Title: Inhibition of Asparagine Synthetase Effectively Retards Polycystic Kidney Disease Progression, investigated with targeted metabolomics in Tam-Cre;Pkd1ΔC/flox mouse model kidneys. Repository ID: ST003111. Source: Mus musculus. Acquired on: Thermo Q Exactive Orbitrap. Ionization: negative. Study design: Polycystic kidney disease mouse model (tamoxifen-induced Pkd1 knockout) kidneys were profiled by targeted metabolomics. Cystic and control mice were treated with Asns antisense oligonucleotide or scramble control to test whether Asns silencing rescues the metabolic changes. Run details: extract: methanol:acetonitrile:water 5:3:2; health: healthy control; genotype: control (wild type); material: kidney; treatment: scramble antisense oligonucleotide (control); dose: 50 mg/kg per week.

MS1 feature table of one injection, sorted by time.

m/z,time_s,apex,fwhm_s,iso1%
117.929,23,1.6e5,4,-
109.041,23,1.2e5,4,-
121.030,23,9.8e4,6,-
106.041,23,9.5e4,10,-
87.009,23,8.0e4,9,-
120.032,23,1.3e5,4,7
151.040,24,1.3e5,4,-
78.919,24,4.2e5,4,-
98.025,24,3.4e5,3,-
113.036,24,1.9e5,4,-
97.041,25,1.8e5,5,-
84.991,25,6.1e4,8,-
93.021,25,8.6e4,5,-
113.036,26,1.6e5,1,-
115.051,26,3.0e5,3,-
121.030,26,9.1e4,2,-
117.929,27,1.6e5,5,-
109.041,27,1.3e5,4,-
194.906,27,2.6e5,1,-
132.923,27,9.0e4,6,-
72.009,28,2.0e5,8,-
120.032,28,1.2e5,2,-
121.030,28,9.0e4,2,-
101.024,28,1.1e5,2,-
97.041,28,1.8e5,3,-
117.929,28,1.6e5,5,-
127.001,29,2.6e5,6,-
113.036,29,1.6e5,2,-
129.056,29,8.6e4,9,-
68.014,30,2.5e5,1,-
72.009,30,1.8e5,6,-
187.010,30,7.0e4,6,-
126.965,30,5.3e5,6,-
222.956,30,8.4e4,14,-
174.955,31,1.7e5,13,-
115.051,31,3.2e5,4,-
194.906,31,3.1e5,2,-
97.041,31,1.9e5,2,-
188.972,31,7.2e4,5,-
235.974,31,5.0e5,24,-
177.968,31,1.8e5,24,-
216.854,31,1.5e5,2,-
109.041,31,1.3e5,6,-
599.606,31,1.1e5,2,47
220.960,32,2.2e5,16,8
176.970,32,1.1e5,12,-
341.079,32,7.2e4,3,-
289.010,32,7.4e5,2,18
563.044,32,2.6e5,2,49
113.024,32,2.5e5,2,-
78.959,32,1.9e5,1,-
546.076,32,1.6e5,2,34
601.009,32,1.2e5,2,16
404.131,32,1.2e5,2,-
176.950,32,7.3e4,7,-
397.550,32,6.1e4,3,36
175.025,32,3.4e5,2,-
462.067,32,2.9e5,2,16
356.387,32,2.3e5,2,56
740.188,32,1.4e5,3,34
370.587,32,1.2e5,2,29
325.520,32,7.4e4,2,-
100.934,32,6.4e4,3,-
744.084,32,6.2e4,2,-
422.088,32,6.1e4,2,-
126.965,33,5.6e5,1,-
371.538,33,4.9e5,2,23
621.929,33,1.2e5,3,52
318.512,33,1.1e5,2,-
158.939,33,9.4e4,4,-
482.961,33,7.4e4,2,-
214.929,33,6.3e4,2,-
196.976,33,3.1e5,2,-
86.025,33,2.3e5,10,-
330.033,33,1.0e5,2,-
354.061,33,9.7e4,4,-
561.908,33,9.5e4,2,-
309.507,33,6.3e4,2,-
562.906,33,6.2e4,2,-
304.061,33,3.2e5,2,-
281.448,33,2.9e5,2,-
272.000,33,2.7e5,3,23
633.127,33,2.6e5,2,26
99.009,33,2.0e5,1,-
332.110,33,1.2e5,2,-
351.057,33,1.1e5,3,-
268.937,33,1.0e5,2,-
622.070,33,8.7e4,2,-
254.991,33,8.4e4,2,-
318.094,33,7.7e4,3,-
134.047,33,7.6e4,4,-
248.955,33,7.2e4,2,-
152.986,33,6.7e4,3,-
620.020,33,6.7e4,2,-
370.593,33,6.7e4,3,-
373.056,33,6.1e4,2,-
184.986,33,6.3e5,3,-
232.939,33,3.9e5,2,-
67.342,33,3.9e5,2,-
115.051,33,3.6e5,4,-
210.029,33,3.2e5,2,-
442.017,33,3.2e5,3,15
67.905,33,3.0e5,2,-
667.064,33,2.7e5,2,41
554.123,33,2.5e5,2,-
709.112,33,2.0e5,1,-
628.056,33,1.7e5,2,33
276.558,33,1.7e5,2,25
168.981,33,1.7e5,2,-
587.030,33,1.6e5,2,-
442.052,33,1.6e5,3,31
282.020,33,1.4e5,2,-
334.026,33,1.3e5,2,-
604.071,33,1.3e5,2,-
224.023,33,1.3e5,4,-
338.989,33,1.2e5,3,-
261.073,33,1.2e5,2,-
351.098,33,1.2e5,2,-
121.030,33,1.0e5,6,-
284.911,33,1.0e5,2,-
533.087,33,9.9e4,1,-
171.103,33,9.1e4,25,-
237.532,33,8.7e4,2,-
338.049,33,8.4e4,2,-
82.041,33,7.7e4,8,-
288.448,33,6.7e4,2,-
402.011,33,6.3e4,2,-
306.961,34,6.6e5,2,11
298.070,34,5.3e5,3,13
216.945,34,4.3e5,2,-
588.075,34,2.8e5,2,22
333.029,34,2.7e5,2,-
332.021,34,1.2e5,3,-
319.115,34,1.2e5,3,-
536.069,34,1.2e5,3,-
115.040,34,1.1e5,19,-
98.956,34,1.0e5,2,-
204.945,34,9.5e4,2,-
327.920,34,9.1e4,2,-
166.975,34,9.0e4,2,-
426.507,34,8.9e4,2,-
348.001,34,8.7e4,2,-
156.030,34,8.6e4,4,-
194.927,34,8.3e4,1,-
82.030,34,8.1e4,2,-
467.091,34,8.0e4,2,-
236.023,34,7.6e4,3,-
523.989,34,6.9e4,2,-
191.997,34,6.5e4,3,-
246.939,34,3.0e5,2,-
292.945,34,2.0e5,2,-
202.950,34,1.9e5,2,-
113.036,34,1.9e5,6,-
112.937,34,1.6e5,2,-
332.031,34,1.6e5,2,-
307.958,34,1.4e5,2,-
316.060,34,1.3e5,1,-
248.935,34,1.2e5,2,-
310.531,34,1.1e5,3,-
541.963,34,1.1e5,2,51
364.966,34,9.1e4,1,-
448.004,34,8.3e4,2,-
232.960,34,7.2e4,2,-
294.940,34,7.2e4,2,-
387.941,34,7.0e4,2,-
661.073,34,6.9e4,3,-
190.036,34,6.3e4,2,-
303.943,34,6.3e4,1,-
270.932,34,3.4e5,2,-
783.158,34,6.4e4,1,-
196.895,34,3.5e5,1,-
344.916,34,1.0e5,1,-
347.069,34,8.7e4,3,-
174.947,34,7.7e4,2,-
840.044,34,6.4e4,1,-
558.064,35,5.1e5,3,21
74.025,35,3.4e5,13,-
709.122,35,2.8e5,2,16
214.996,35,1.1e5,2,-
373.065,35,7.1e4,1,-
382.550,35,6.2e5,2,30
289.033,35,4.6e5,3,-
322.045,35,3.5e5,3,-
336.062,35,1.4e5,2,-
209.012,35,1.2e5,4,-
598.036,35,1.0e5,2,-
621.976,35,8.6e4,1,-
431.036,35,7.7e4,1,-
363.982,35,7.0e4,2,-
125.036,35,6.3e4,3,-
523.999,35,3.9e5,2,-
318.060,35,3.5e5,2,-
305.028,35,3.1e5,2,-
266.005,35,2.6e5,2,-
482.102,35,2.5e5,2,-
103.004,35,2.4e5,3,-
216.928,35,1.9e5,2,-
326.989,35,1.6e5,2,-
319.044,35,1.4e5,3,-
282.916,35,1.1e5,1,-
210.931,35,1.0e5,1,-
410.098,35,6.9e4,1,-
343.020,36,5.9e5,2,-
174.041,36,4.9e5,4,-
309.087,36,4.6e5,2,-
523.058,36,4.2e5,2,19
99.009,36,3.8e5,4,-
305.045,36,3.7e5,2,-
333.059,36,3.5e5,2,-
300.049,36,3.3e5,3,-
356.999,36,3.2e5,2,-
243.027,36,2.7e5,2,-
290.099,36,2.6e5,3,-
547.121,36,2.2e5,3,-
367.065,36,2.2e5,1,-
231.028,36,2.2e5,3,-
261.038,36,2.2e5,2,-
372.081,36,2.2e5,2,-
237.942,36,2.1e5,2,-
204.005,36,1.8e5,2,-
205.035,36,1.7e5,1,-
304.044,36,1.6e5,2,-
458.074,36,1.5e5,2,-
533.106,36,1.4e5,3,-
357.083,36,1.3e5,2,-
371.015,36,1.2e5,1,-
407.064,36,1.1e5,2,-
220.029,36,1.0e5,1,-
239.034,36,9.7e4,1,-
230.991,36,7.9e4,1,-
292.923,36,6.1e5,2,-
203.067,36,5.1e5,3,-
87.009,36,5.1e5,2,-
585.077,36,4.1e5,2,-
384.037,36,3.9e5,2,-
208.962,36,3.9e5,2,-
188.056,36,3.5e5,2,-
279.567,36,3.0e5,2,31
366.960,36,2.2e5,2,-
289.115,36,2.0e5,2,-
640.141,36,1.9e5,2,-
683.054,36,1.6e5,1,-
301.044,36,1.4e5,2,-
188.866,36,1.4e5,2,-
298.060,36,1.4e5,2,-
335.075,36,1.2e5,1,-
378.098,36,1.2e5,2,-
309.046,36,1.2e5,2,-
317.110,36,1.1e5,1,-
363.034,36,1.0e5,1,-
420.021,36,9.7e4,2,-
248.023,36,9.6e4,1,-
487.100,36,9.3e4,2,-
528.113,36,8.9e4,1,-
303.120,36,8.9e4,1,-
412.882,36,7.8e4,1,-
276.084,36,7.4e4,1,-
230.007,36,6.5e5,2,-
253.050,36,5.2e5,2,-
560.141,36,4.9e5,2,-
241.012,36,3.4e5,2,-
185.057,36,2.9e5,2,-
271.105,36,2.5e5,2,-
131.035,36,2.4e5,3,-
147.043,36,2.4e5,2,-
258.038,36,2.3e5,2,-
72.993,36,2.3e5,3,-
85.030,36,2.2e5,3,-
378.013,36,2.0e5,2,-
154.928,36,1.7e5,2,-
147.959,36,1.5e5,23,-
265.083,36,1.4e5,1,-
114.020,36,1.3e5,6,-
287.125,36,1.3e5,2,-
355.088,36,1.3e5,1,-
293.028,36,1.1e5,2,-
158.925,36,1.1e5,2,-
214.035,36,1.0e5,2,-
436.025,36,1.0e5,1,-
247.093,36,9.5e4,1,-
360.070,36,9.0e4,2,-
552.053,36,8.9e4,1,-
480.077,36,7.4e4,2,-
523.077,36,7.5e5,2,18
126.965,36,6.5e5,10,-
228.993,36,3.6e5,2,-
382.100,36,3.1e5,1,-
210.983,36,3.1e5,2,-
250.973,36,2.9e5,2,-
427.089,36,2.8e5,2,-
475.990,36,2.6e5,1,-
293.069,36,2.4e5,2,-
233.047,36,2.2e5,1,-
260.089,36,1.9e5,3,-
318.077,36,1.8e5,2,-
145.051,36,1.7e5,2,-
163.025,36,1.7e5,1,-
297.005,36,1.7e5,1,-
276.975,36,1.6e5,1,-
314.905,36,1.5e5,2,-
146.962,36,1.4e5,1,-
438.022,36,1.3e5,2,-
84.009,36,1.3e5,4,-
80.002,36,1.3e5,2,-
162.041,36,1.1e5,1,-
343.091,36,9.9e4,2,-
206.002,36,8.0e4,2,-
129.019,37,6.2e5,2,-
149.046,37,5.3e5,2,-
88.040,37,5.3e5,2,-
244.988,37,5.2e5,2,-
165.837,37,4.6e5,2,-
112.040,37,3.7e5,2,-
396.115,37,3.1e5,2,-
121.014,37,2.8e5,2,-
105.019,37,2.6e5,2,-
261.109,37,2.2e5,3,-
380.042,37,2.1e5,2,-
376.101,37,2.1e5,3,-
261.029,37,2.1e5,2,-
98.974,37,2.0e5,2,-
267.072,37,2.0e5,1,-
376.136,37,2.0e5,2,-
164.838,37,1.9e5,2,-
226.012,37,1.9e5,1,-
212.999,37,1.8e5,2,-
342.060,37,1.7e5,2,-
93.021,37,1.4e5,14,-
94.925,37,1.4e5,2,-
316.012,37,1.3e5,2,-
406.018,37,1.2e5,2,-
167.834,37,1.1e5,3,-
290.088,37,1.1e5,1,-
100.040,37,9.8e4,2,-
241.059,37,5.9e5,2,-
177.040,37,5.8e5,2,-
163.840,37,5.2e5,2,-
71.014,37,5.0e5,2,-
174.017,37,4.6e5,2,-
164.840,37,4.4e5,2,-
245.114,37,4.2e5,2,-
162.843,37,3.8e5,2,-
460.028,37,3.7e5,2,-
131.046,37,3.7e5,1,-
144.030,37,3.6e5,2,-
185.022,37,3.3e5,2,-
572.080,37,3.2e5,1,-
142.999,37,3.2e5,2,-
380.062,37,3.1e5,1,-
113.024,37,2.9e5,2,-
329.112,37,2.8e5,2,-
231.099,37,2.8e5,2,-
155.002,37,2.4e5,2,-
145.014,37,2.4e5,2,-
284.045,37,2.3e5,3,-
502.030,37,1.9e5,1,-
287.052,37,1.9e5,2,-
189.004,37,1.8e5,2,-
233.078,37,1.8e5,3,-
102.020,37,1.7e5,2,-
219.978,37,1.6e5,2,-
207.051,37,1.5e5,2,-
158.046,37,1.3e5,2,-
300.040,37,6.9e5,2,-
116.035,37,6.6e5,1,-
593.144,37,6.5e5,1,21
432.075,37,6.4e5,1,-
230.997,37,6.3e5,1,-
294.029,37,6.2e5,2,-
125.001,37,6.1e5,1,-
630.162,37,4.6e5,1,-
76.519,37,4.5e5,2,-
281.031,37,4.4e5,1,-
488.059,37,3.8e5,1,-
320.039,37,3.8e5,1,-
137.892,37,3.7e5,2,-
175.988,37,3.7e5,1,-
669.135,37,3.6e5,1,-
163.061,37,3.2e5,2,-
296.038,37,3.1e5,2,-
530.106,37,3.0e5,1,-
164.012,37,2.8e5,1,-
190.018,37,2.8e5,2,-
478.090,37,2.7e5,2,-
178.844,37,2.7e5,2,-
348.037,37,2.4e5,2,-
252.055,37,2.4e5,2,-
180.842,37,2.4e5,2,-
98.967,37,2.4e5,1,-
204.088,37,2.3e5,2,-
176.056,37,2.3e5,3,-
320.056,37,2.3e5,1,-
269.070,37,2.2e5,2,-
474.082,37,2.1e5,1,-
92.928,37,2.0e5,2,-
459.086,37,2.0e5,1,-
190.072,37,2.0e5,2,-
545.117,37,2.0e5,1,-
337.078,37,1.9e5,1,-
275.125,37,1.7e5,3,-
